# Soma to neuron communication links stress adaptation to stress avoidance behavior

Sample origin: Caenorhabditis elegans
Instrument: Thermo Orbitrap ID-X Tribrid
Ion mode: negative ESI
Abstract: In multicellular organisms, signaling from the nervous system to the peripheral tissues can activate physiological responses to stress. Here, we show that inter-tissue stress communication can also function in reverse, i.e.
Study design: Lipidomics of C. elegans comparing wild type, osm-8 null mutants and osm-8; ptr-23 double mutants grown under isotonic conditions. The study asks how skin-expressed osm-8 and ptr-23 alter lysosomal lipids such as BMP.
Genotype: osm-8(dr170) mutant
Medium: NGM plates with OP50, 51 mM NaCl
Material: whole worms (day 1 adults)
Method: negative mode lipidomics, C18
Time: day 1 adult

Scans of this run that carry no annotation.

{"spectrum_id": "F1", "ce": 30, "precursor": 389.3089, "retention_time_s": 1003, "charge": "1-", "MZ": [59.0136,61.9886,84.9447,322.3246], "ab": [100,17,13,12]}

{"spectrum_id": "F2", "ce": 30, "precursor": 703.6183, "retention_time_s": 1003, "MZ": [242.9014,255.2324,292.6964,353.3075,642.6042,643.5992], "ab": [13,67,15,13,19,100]}

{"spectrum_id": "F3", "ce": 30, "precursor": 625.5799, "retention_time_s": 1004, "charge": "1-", "MZ": [81.0590,88.0539,200.8518,601.3198], "ab": [90,99,100,96]}

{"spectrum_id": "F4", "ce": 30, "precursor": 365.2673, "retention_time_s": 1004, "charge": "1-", "MZ": [50.9348,61.9882,108.9309,283.2647,365.2707], "ab": [12,19,14,100,23]}

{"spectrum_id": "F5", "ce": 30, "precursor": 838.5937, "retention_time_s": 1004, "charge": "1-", "MZ": [281.2095,281.2485,282.2524,307.2685,309.2784,474.3360,492.3485,756.5936,757.6039,830.5063], "ab": [6,100,4,4,3,6,7,29,6,4]}

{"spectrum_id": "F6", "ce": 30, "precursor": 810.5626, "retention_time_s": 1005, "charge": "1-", "MZ": [145.0531,157.0939,161.8777,281.2485,304.2379,327.9006,340.2114,464.3138,728.5630], "ab": [8,7,8,100,9,7,7,10,22]}

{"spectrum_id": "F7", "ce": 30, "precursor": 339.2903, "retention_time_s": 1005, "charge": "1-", "MZ": [78.0018,339.2908], "ab": [10,100]}

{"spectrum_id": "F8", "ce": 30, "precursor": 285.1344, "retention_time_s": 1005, "MZ": [59.0139], "ab": [100]}

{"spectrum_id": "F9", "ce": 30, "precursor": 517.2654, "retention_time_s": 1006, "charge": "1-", "MZ": [59.0139,84.9622,97.0658,233.0966,407.4944], "ab": [100,33,48,30,27]}

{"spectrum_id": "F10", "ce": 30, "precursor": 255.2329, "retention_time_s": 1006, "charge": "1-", "MZ": [87.0086,255.2326], "ab": [1,100]}

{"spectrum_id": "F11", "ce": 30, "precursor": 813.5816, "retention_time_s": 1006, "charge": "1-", "MZ": [281.2085,281.2489,282.2524,448.3213,449.3223,466.3310,467.3368,730.5736,731.5796,732.5823], "ab": [3,100,72,3,3,7,7,4,44,3]}

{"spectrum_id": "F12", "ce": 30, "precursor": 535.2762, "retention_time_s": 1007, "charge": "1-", "MZ": [59.0138,97.0663,113.0601,326.2968,377.7733,423.8079], "ab": [100,42,45,41,39,47]}

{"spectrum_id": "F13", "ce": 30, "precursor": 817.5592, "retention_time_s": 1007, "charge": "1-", "MZ": [97.5815,164.8152], "ab": [100,88]}

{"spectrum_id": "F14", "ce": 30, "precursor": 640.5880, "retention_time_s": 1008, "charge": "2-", "MZ": [193.6962,219.9111,309.3157,355.3239,398.3628,410.3633,543.0538,640.5884], "ab": [2,3,3,17,14,10,3,100]}

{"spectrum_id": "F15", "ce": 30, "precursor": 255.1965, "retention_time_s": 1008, "MZ": [211.1343,255.1971], "ab": [5,100]}

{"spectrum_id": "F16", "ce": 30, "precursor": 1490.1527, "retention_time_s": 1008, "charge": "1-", "MZ": [267.2332,281.2486,281.2859,282.2518,283.2636,295.2639,311.2956,466.3308,730.5720,758.5726], "ab": [100,82,6,11,18,55,30,8,26,56]}

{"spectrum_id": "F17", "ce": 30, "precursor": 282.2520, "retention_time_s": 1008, "MZ": [87.0077,91.9395,111.1165,282.2517], "ab": [7,6,7,100]}

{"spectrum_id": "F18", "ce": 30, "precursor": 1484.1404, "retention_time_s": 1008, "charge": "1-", "MZ": [281.2086,281.2487,282.2532,448.3211,466.3309,730.5753,730.7297,731.5779,1484.1282], "ab": [4,100,5,3,7,37,3,7,3]}

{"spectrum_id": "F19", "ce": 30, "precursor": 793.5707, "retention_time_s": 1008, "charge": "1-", "MZ": [97.7602,189.7078,281.2487,730.5768,731.5839], "ab": [6,6,100,25,9]}

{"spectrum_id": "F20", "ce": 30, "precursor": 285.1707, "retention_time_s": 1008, "MZ": [57.9409,59.0139,80.1115,87.0085,285.1742], "ab": [18,100,19,24,22]}

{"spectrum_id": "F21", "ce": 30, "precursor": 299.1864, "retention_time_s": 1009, "MZ": [52.0417,59.0139,87.0089,120.0604,291.7545,299.1895], "ab": [27,100,34,29,29,68]}

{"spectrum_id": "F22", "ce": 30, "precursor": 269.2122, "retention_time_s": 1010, "MZ": [57.0347,269.2129], "ab": [10,100]}

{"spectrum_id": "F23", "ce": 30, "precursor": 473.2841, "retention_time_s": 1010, "MZ": [59.0138,87.0086,143.0719,473.2820], "ab": [26,11,7,100]}

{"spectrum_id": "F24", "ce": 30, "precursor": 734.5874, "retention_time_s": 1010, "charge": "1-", "MZ": [152.8444,260.3125,281.2493,282.2523,283.2552,284.2599,734.5875], "ab": [9,11,44,100,84,38,31]}

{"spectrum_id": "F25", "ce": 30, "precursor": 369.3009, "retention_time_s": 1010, "MZ": [59.0140,119.0955,160.8864,363.3006,369.3045], "ab": [46,17,14,18,100]}

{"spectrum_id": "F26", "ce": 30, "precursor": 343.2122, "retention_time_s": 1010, "MZ": [50.5688,55.7084,59.0139,69.1801,87.0096,260.2881], "ab": [29,31,100,25,42,31]}

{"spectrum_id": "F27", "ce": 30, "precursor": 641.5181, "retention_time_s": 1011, "MZ": [94.9969,318.8427,442.8827], "ab": [100,76,60]}

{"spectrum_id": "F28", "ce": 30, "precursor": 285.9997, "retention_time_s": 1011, "MZ": [59.0138,198.7757,267.1985], "ab": [100,16,16]}

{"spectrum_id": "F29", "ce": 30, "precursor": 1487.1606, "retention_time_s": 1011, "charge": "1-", "MZ": [281.2475,282.2522,283.2563,307.2662,493.0560,732.5726,754.5507], "ab": [100,73,33,49,17,25,17]}

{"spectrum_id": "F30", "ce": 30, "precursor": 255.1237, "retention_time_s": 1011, "MZ": [255.1625,255.1971,255.2326,255.2596], "ab": [1,9,100,2]}

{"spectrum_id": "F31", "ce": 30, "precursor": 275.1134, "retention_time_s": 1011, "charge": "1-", "MZ": [59.0138,87.0092,143.0712,275.1163], "ab": [100,40,51,52]}

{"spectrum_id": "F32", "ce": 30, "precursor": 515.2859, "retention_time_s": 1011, "MZ": [59.0140,67.7068,73.3810,86.8183,87.0091,129.4948,342.5337,344.9671], "ab": [100,34,34,34,39,36,41,42]}

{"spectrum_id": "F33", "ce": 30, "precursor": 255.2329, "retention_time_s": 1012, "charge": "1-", "MZ": [87.0087,255.2327], "ab": [1,100]}

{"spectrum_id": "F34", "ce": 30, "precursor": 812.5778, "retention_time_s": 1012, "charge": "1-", "MZ": [281.2487,282.2523,448.3208,466.3307,730.5760,731.5793], "ab": [100,6,4,9,31,4]}

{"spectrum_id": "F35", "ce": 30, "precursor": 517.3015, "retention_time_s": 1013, "MZ": [59.0139,64.0417,87.0089,97.0655,129.0546,204.2444,213.1082,321.8744], "ab": [100,35,40,45,37,30,31,32]}

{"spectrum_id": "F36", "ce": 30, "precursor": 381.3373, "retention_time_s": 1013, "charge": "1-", "MZ": [50.3925,53.2569,71.6036,120.7282,217.0030,381.3348], "ab": [14,14,16,15,14,100]}

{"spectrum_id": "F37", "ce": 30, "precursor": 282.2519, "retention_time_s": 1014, "MZ": [74.7280,150.1223,282.2517], "ab": [6,7,100]}

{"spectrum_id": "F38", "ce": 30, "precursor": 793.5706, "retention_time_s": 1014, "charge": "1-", "MZ": [195.9889,281.2490,319.7899,372.0881,730.5786], "ab": [12,100,10,11,35]}

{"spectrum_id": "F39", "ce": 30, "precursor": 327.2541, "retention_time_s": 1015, "MZ": [50.0132,59.0138,87.0093,88.8839,327.2569], "ab": [19,60,28,22,100]}

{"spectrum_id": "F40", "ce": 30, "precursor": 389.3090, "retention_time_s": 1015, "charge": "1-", "MZ": [58.0576,59.0138,73.9403,99.0455], "ab": [4,100,3,4]}

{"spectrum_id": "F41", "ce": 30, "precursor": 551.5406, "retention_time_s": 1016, "MZ": [61.9882,70.9002,99.0448,100.9338,113.0613,301.7536,551.5441], "ab": [18,9,10,10,10,9,100]}

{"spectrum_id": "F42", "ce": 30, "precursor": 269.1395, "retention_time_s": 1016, "MZ": [189.2062,269.1399], "ab": [75,100]}

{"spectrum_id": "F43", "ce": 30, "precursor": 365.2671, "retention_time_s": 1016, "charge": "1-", "MZ": [53.1746,65.3240,168.3583,283.2643,365.2672], "ab": [15,15,16,100,26]}

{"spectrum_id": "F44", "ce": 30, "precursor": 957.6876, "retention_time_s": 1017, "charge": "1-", "MZ": [141.0171,168.0433,270.3212,730.5773,795.6642,801.6516,802.6597], "ab": [100,10,11,16,11,41,11]}

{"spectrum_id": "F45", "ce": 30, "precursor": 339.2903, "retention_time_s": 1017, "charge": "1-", "MZ": [59.0139,339.2904], "ab": [11,100]}

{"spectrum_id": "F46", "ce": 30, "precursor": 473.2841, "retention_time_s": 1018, "MZ": [59.0139,62.9554,87.0091,473.2816], "ab": [31,7,9,100]}

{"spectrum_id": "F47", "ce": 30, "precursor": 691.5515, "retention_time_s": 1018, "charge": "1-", "MZ": [100.9335,109.2011,158.9755,199.3066,580.2901], "ab": [100,58,94,60,62]}

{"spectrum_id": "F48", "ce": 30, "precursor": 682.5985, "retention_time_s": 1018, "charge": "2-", "MZ": [254.2496,271.5467,337.3157,380.3548,604.5770,622.5784,623.5827], "ab": [2,2,3,3,2,100,14]}

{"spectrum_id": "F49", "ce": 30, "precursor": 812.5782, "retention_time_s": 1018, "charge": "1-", "MZ": [281.2092,281.2486,282.2543,284.0468,295.2647,448.3246,466.3322,605.5605,730.5764], "ab": [5,100,4,3,7,3,8,3,30]}

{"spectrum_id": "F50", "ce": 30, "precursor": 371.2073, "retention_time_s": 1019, "MZ": [59.0139,87.0089,143.0697,284.3400,371.2048], "ab": [100,42,28,25,54]}

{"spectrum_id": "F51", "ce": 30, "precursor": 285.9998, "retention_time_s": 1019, "MZ": [59.0107,59.0138,215.2564], "ab": [20,100,19]}

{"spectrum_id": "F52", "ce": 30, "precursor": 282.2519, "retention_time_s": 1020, "MZ": [72.4894,139.1059,201.0266,282.2516], "ab": [8,8,9,100]}

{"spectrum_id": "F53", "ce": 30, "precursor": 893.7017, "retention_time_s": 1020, "MZ": [217.2172,281.2479,295.2600,730.5809], "ab": [38,77,35,100]}

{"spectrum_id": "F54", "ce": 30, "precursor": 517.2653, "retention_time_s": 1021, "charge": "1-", "MZ": [57.0346,59.0139,67.0735,113.0609], "ab": [58,100,43,75]}

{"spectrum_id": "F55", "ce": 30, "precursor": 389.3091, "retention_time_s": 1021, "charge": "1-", "MZ": [51.8186,56.6208,59.0138,87.0089,191.4509,225.6100,339.4060], "ab": [3,2,100,4,2,3,2]}

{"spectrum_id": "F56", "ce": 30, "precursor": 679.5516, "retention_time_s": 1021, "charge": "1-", "MZ": [94.7764,100.9336,170.9058,188.5946,214.6238], "ab": [85,100,79,85,76]}

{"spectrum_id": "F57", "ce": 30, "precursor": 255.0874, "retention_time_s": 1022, "MZ": [111.1012,255.0881], "ab": [90,100]}

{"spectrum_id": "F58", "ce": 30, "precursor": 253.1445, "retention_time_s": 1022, "MZ": [209.1549], "ab": [100]}

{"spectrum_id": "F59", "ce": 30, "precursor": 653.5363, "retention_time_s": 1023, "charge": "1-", "MZ": [100.9341,238.9913,398.2844], "ab": [100,70,79]}

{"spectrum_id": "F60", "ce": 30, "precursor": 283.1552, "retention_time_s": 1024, "MZ": [201.0257,283.1569], "ab": [100,67]}

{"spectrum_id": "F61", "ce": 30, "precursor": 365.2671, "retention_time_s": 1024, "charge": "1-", "MZ": [59.0137,61.9884,283.2653,365.2646], "ab": [18,16,100,21]}

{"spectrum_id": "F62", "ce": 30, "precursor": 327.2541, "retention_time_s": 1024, "MZ": [51.4138,59.0138,68.5489,73.8205,94.5084,149.1576,154.7405,284.4158,327.2567], "ab": [26,44,27,26,27,27,30,25,100]}

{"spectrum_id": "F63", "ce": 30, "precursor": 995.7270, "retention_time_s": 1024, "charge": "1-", "MZ": [110.6376,113.6824,130.4986,184.9581,504.2868,995.7278], "ab": [6,3,2,2,3,100]}

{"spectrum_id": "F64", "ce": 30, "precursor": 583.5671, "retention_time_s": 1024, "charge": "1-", "MZ": [61.9883,158.9033,349.2542,576.3191], "ab": [100,66,68,69]}

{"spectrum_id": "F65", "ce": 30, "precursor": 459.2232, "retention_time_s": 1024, "MZ": [59.0139,69.0841,113.0610], "ab": [100,23,40]}

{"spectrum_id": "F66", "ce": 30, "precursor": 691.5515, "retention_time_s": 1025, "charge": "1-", "MZ": [100.9335,171.5784,280.4005,397.0637], "ab": [100,88,82,76]}

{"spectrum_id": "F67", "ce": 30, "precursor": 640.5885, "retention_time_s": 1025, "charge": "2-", "MZ": [161.2522,173.0263,292.8801,543.0612,548.5313,580.5671,581.5677,767.1306,897.2589], "ab": [8,10,8,18,8,100,19,10,9]}

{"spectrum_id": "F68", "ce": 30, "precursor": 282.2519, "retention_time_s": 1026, "MZ": [139.0290,155.2026,201.0257,282.2519], "ab": [10,8,11,100]}

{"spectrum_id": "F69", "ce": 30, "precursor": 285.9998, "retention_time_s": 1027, "MZ": [56.9480,59.0140,145.0337], "ab": [21,100,22]}

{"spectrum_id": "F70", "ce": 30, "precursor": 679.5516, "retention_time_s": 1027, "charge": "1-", "MZ": [75.9677,413.4547,485.2544,549.4455,592.0995], "ab": [91,94,94,100,100]}

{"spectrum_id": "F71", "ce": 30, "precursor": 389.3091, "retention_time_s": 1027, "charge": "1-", "MZ": [59.0139,87.0087,302.7948,369.2804], "ab": [100,7,4,3]}

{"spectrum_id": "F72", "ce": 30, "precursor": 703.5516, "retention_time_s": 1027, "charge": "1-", "MZ": [144.7262,191.8400], "ab": [90,100]}

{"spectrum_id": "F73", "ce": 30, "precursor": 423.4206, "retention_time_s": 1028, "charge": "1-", "MZ": [53.4042,59.4562,61.9881,283.4861,382.6494,423.4225], "ab": [2,2,2,2,2,100]}

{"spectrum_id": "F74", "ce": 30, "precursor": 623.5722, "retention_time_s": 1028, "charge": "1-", "MZ": [254.2490,309.3163,310.3199,355.3268,356.3242,380.3541,381.3562,397.3532,575.5609,605.5715], "ab": [57,46,55,36,46,71,85,44,100,53]}

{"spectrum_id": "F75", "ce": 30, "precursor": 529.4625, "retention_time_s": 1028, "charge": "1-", "MZ": [59.0136,61.9884,77.9760,529.4634], "ab": [19,14,12,100]}

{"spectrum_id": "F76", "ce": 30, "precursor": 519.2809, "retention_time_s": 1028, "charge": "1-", "MZ": [59.0140,97.0652,112.9853,386.8821,457.8107], "ab": [100,35,46,41,44]}

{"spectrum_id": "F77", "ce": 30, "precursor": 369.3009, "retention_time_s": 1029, "MZ": [55.6513,58.8572,59.0137,119.2334,147.2884,182.8116,183.5985,197.5744,369.2958], "ab": [29,33,43,31,34,35,34,36,100]}

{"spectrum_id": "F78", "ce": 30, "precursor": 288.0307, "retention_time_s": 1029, "MZ": [59.0138,185.9630,203.9728,227.9732,228.9795], "ab": [100,5,11,15,4]}

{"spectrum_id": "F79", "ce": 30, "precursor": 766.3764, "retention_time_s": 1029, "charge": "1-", "MZ": [135.8377,141.0171,142.0207,143.0357], "ab": [12,100,14,29]}

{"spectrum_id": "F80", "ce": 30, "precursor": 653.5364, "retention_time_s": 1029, "MZ": [223.2073,308.3071,350.3432,351.3465,505.3743,561.5450,563.5570,592.5691,593.5707,594.5725], "ab": [9,4,16,23,4,6,9,14,100,8]}

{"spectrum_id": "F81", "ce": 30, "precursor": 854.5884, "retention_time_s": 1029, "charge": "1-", "MZ": [140.0125,231.0873,281.2090,281.2488,282.2532,295.2655,311.2957,508.3439,772.5852,773.5939], "ab": [4,4,4,100,5,4,28,5,29,3]}

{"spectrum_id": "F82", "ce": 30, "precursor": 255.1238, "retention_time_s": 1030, "MZ": [172.9582,255.1240], "ab": [53,100]}

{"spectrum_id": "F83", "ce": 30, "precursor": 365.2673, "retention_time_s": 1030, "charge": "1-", "MZ": [261.7995,272.2676,283.2661,365.2680], "ab": [17,18,100,25]}

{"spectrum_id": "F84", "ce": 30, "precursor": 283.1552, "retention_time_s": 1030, "MZ": [283.1962,283.2643], "ab": [1,100]}

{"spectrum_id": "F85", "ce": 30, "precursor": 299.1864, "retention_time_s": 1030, "MZ": [59.0139,85.0297,87.0088,123.8919,125.1305,217.0042,288.0402,299.1894], "ab": [100,34,62,28,33,79,32,64]}

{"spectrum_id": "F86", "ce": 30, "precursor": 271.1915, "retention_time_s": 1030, "MZ": [59.0140,87.0091,271.1932], "ab": [86,77,100]}

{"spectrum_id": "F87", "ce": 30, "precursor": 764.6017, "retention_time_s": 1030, "MZ": [115.1578,128.1657,139.0076,141.0169,622.5828], "ab": [2,2,3,100,3]}

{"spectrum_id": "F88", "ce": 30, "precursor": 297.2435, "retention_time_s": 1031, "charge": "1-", "MZ": [235.7386,297.2438], "ab": [4,100]}

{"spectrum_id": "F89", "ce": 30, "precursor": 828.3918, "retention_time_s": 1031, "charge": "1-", "MZ": [100.9337,121.0297,281.2494,282.2526,331.7984,610.3468], "ab": [9,100,30,19,7,7]}

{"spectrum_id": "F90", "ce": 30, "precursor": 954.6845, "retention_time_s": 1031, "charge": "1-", "MZ": [141.0170,632.5939,812.6644,834.6382,835.6677], "ab": [100,28,45,20,13]}

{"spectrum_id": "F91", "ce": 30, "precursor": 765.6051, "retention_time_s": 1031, "MZ": [141.0170,142.0208,143.0361,192.7859,277.2352,569.7128,748.4633], "ab": [100,7,4,4,4,5,6]}

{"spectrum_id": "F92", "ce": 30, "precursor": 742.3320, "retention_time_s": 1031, "MZ": [281.2488,281.2786,295.2644,460.3203,464.3143,478.3308], "ab": [100,3,36,4,3,8]}

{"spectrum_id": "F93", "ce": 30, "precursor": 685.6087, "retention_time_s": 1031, "MZ": [340.3303,381.3578,382.3670,383.3714,394.3687,395.3712,623.5821,624.5875,625.5919,626.5949], "ab": [4,4,7,9,7,9,7,14,100,8]}

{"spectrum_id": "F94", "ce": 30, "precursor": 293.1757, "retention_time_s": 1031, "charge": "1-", "MZ": [83.1003,83.9541,130.9148,193.1604,293.1777], "ab": [24,28,30,100,62]}

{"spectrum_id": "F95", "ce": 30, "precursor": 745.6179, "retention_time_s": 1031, "MZ": [121.0294,122.0327,281.2486,282.2521,283.2606,284.2604,296.2690,480.3466,622.5766,623.5807], "ab": [100,16,72,63,16,5,5,5,14,69]}

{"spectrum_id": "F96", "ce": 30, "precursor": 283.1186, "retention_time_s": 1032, "MZ": [201.0255], "ab": [100]}

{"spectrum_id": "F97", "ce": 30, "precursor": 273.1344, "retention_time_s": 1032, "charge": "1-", "MZ": [59.0140,77.0941,87.0094,213.0781,273.1363], "ab": [100,36,40,100,100]}

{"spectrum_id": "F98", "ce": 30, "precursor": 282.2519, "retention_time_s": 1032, "MZ": [59.0142,136.0718,198.8995,282.2525], "ab": [10,8,11,100]}

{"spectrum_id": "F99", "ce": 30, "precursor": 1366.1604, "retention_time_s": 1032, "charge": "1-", "MZ": [281.2489,282.2516,290.1986,295.2650,296.2690,392.6585,478.3346,742.5746,743.5803,744.5897], "ab": [100,30,3,24,9,3,7,31,30,6]}

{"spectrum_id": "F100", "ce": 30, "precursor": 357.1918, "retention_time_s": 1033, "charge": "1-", "MZ": [59.0140,87.0087,129.0359,168.0183,212.7759,357.1881], "ab": [100,73,57,52,51,97]}

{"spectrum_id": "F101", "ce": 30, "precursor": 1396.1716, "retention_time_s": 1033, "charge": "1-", "MZ": [164.8243,281.2484,282.2536,311.2971,312.3021,772.5909,773.5941,927.1763,1242.4534,1269.1105], "ab": [8,100,30,30,13,33,37,8,8,8]}

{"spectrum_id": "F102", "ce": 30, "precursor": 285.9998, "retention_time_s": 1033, "MZ": [59.0139,68.9057,71.9663,108.9017,267.1613], "ab": [100,23,23,23,25]}

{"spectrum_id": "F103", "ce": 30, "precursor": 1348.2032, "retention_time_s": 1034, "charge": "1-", "MZ": [622.5773,623.5823,663.5906,664.5925,681.6040,682.6070,682.7444,723.6145,724.6185,725.6240], "ab": [12,8,12,11,47,41,3,89,100,9]}

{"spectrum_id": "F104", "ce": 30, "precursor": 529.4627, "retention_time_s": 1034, "MZ": [61.9885,104.9757,343.2074,470.7283,529.4603], "ab": [18,13,12,14,100]}

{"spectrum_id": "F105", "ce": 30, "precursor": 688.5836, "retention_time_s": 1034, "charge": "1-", "MZ": [93.8101,93.8178,107.3669,158.9780,171.2275,246.8026,330.2645], "ab": [90,95,85,100,89,92,88]}

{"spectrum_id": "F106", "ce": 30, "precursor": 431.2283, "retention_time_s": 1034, "MZ": [59.0138,61.3888,74.7026,74.7676,77.8889,84.1563,89.5030,107.1460,213.3880], "ab": [100,25,25,24,26,31,33,27,27]}

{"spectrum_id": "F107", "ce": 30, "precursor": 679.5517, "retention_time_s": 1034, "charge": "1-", "MZ": [101.1198,117.8580,285.8753,304.1099,339.1321,493.4931,576.9943,650.9543,666.3441,676.6078], "ab": [91,91,90,100,98,90,97,90,90,99]}

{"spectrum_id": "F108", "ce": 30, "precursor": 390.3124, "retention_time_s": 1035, "MZ": [59.0138,77.9997,130.9504,237.2012], "ab": [100,11,12,12]}

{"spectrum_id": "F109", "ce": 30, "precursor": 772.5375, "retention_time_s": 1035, "MZ": [140.0117,148.9525,253.2173,267.2330,281.2487,282.2520,295.2642,311.2957,339.3269,508.3414], "ab": [4,30,29,6,100,5,5,32,9,4]}

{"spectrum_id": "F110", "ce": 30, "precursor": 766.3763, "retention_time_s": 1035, "MZ": [101.9045,141.0170,142.0210,143.0232,143.0349,143.0718,223.1594,326.0263], "ab": [4,100,11,5,23,5,4,4]}

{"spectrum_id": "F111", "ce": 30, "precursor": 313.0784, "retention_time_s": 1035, "MZ": [59.0139,74.9908,91.0220,297.0480], "ab": [9,6,100,3]}

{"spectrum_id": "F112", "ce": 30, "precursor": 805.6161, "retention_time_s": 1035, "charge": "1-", "MZ": [129.0557,281.2498,551.5422,573.5191,663.5927,681.6058,682.6084,723.6148,724.6146,745.6006], "ab": [39,9,17,13,60,81,14,100,19,58]}

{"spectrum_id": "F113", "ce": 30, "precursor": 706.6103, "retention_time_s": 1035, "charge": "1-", "MZ": [75.7520,83.0250,157.5057,384.4429,681.9368], "ab": [6,100,6,7,6]}

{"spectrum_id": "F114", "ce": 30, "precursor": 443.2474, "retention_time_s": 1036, "MZ": [59.0140,90.9517,181.9862,254.8471,271.2999,359.1532,427.2195], "ab": [31,25,25,24,24,100,52]}

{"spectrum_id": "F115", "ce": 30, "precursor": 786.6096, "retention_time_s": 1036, "MZ": [118.9922,168.0429,353.1254], "ab": [65,100,54]}

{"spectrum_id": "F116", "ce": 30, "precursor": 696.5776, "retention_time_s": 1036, "MZ": [86.2461,143.8294,150.2645], "ab": [100,91,85]}

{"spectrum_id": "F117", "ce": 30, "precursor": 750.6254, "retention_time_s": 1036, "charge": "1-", "MZ": [83.0502,83.0710,94.0220,101.0003,127.0014,127.0395], "ab": [33,16,14,15,73,100]}

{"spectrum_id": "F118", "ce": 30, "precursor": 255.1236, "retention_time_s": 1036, "MZ": [88.9284,255.1227], "ab": [63,100]}
